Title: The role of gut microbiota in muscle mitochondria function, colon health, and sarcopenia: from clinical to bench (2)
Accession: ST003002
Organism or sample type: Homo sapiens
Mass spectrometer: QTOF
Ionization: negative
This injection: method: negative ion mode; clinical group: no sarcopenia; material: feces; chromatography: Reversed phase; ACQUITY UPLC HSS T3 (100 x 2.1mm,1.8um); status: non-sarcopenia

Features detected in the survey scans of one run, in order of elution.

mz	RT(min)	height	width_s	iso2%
281.993	3.06	6.9e2	5	-
506.013	3.06	6.6e2	2	-
596.060	3.06	6.4e2	2	-
417.022	3.06	6.0e2	2	-
581.096	3.06	5.6e2	2	-
281.066	3.06	5.6e2	2	-
464.051	3.06	5.2e2	2	-
219.024	3.06	5.1e2	3	-
279.020	3.06	3.7e2	4	-
497.006	3.06	3.3e2	2	-
220.023	3.07	8.5e2	3	-
451.994	3.07	7.9e2	3	-
266.028	3.07	7.8e2	4	-
383.074	3.07	6.6e2	2	-
224.941	3.07	6.2e2	5	-
449.980	3.07	5.5e2	4	-
225.947	3.07	4.9e2	5	-
499.022	3.07	4.6e2	2	-
583.113	3.07	4.4e2	2	-
331.929	3.07	4.2e2	5	-
259.118	3.07	4.1e2	3	-
354.004	3.07	3.9e2	3	-
97.961	3.07	3.9e2	7	-
193.004	3.07	3.6e2	3	-
323.956	3.07	3.5e2	2	-
166.833	3.07	3.1e2	3	-
344.987	3.07	3.1e2	2	-
159.066	3.08	5.0e2	7	-
342.892	3.08	4.7e2	4	-
254.993	3.08	3.4e2	3	-
239.009	3.09	5.8e2	3	-
367.103	3.09	5.2e2	3	-
332.934	3.10	4.9e2	5	-
209.046	3.10	4.5e2	3	-
289.071	3.10	3.9e2	2	-
983.989	3.10	3.8e2	19	-
178.023	3.10	3.2e2	4	-
151.040	3.12	1.1e3	15	-
233.894	3.13	8.8e2	3	-
237.089	3.13	7.7e2	2	-
363.948	3.13	7.6e2	3	-
235.891	3.13	6.1e2	3	-
361.953	3.13	5.5e2	3	-
129.056	3.14	3.2e2	5	-
111.082	3.15	5.0e2	3	-
304.903	3.15	4.2e2	6	-
468.090	3.15	5.1e2	2	-
177.019	3.16	1.0e3	16	-
255.088	3.16	5.8e2	2	-
411.106	3.16	5.8e2	2	-
330.918	3.16	3.1e2	3	-
375.130	3.17	6.2e2	2	-
119.947	3.17	2.8e2	4	-
194.928	3.19	9.4e2	50	-
269.914	3.19	3.6e2	13	-
393.892	3.19	3.2e2	6	-
291.987	3.19	2.8e2	7	-
220.061	3.20	5.8e2	6	-
178.834	3.20	9.4e2	32	-
281.248	3.20	3.7e2	8	-
287.104	3.21	4.7e2	3	-
359.076	3.22	9.7e2	5	-
361.093	3.22	7.9e2	4	-
323.125	3.23	8.4e2	3	-
122.894	3.23	7.7e2	33	-
357.060	3.23	4.6e2	5	-
315.086	3.23	3.9e2	3	-
313.070	3.24	4.5e2	5	-
269.081	3.24	3.2e2	2	-
231.069	3.25	1.2e3	3	-
321.146	3.25	7.7e2	2	-
485.108	3.25	7.4e2	24	-
187.098	3.25	4.4e2	32	-
446.011	3.25	3.2e2	2	-
275.113	3.25	1.0e3	3	-
234.080	3.25	9.4e2	3	-
267.087	3.25	8.1e2	3	-
291.988	3.25	3.8e2	5	-
383.045	3.25	3.4e2	4	-
173.082	3.25	2.8e2	3	-
176.837	3.26	9.0e2	32	-
166.866	3.26	3.6e2	8	-
179.841	3.27	6.4e2	32	-
203.093	3.27	3.1e2	2	-
357.214	3.27	3.0e2	2	-
487.123	3.28	7.8e2	14	-
413.114	3.29	7.6e2	6	-
355.051	3.29	4.0e2	5	-
119.037	3.29	3.2e2	7	-
330.203	3.29	2.6e2	2	-
367.102	3.30	4.3e2	3	-
281.061	3.30	3.9e2	3	-
215.092	3.30	3.4e2	2	-
277.123	3.30	1.0e3	3	-
269.102	3.31	6.5e2	3	-
417.100	3.31	4.4e2	2	-
195.770	3.32	4.1e2	5	-
385.059	3.33	8.3e2	3	-
187.861	3.33	7.7e2	16	-
281.139	3.33	7.4e2	3	-
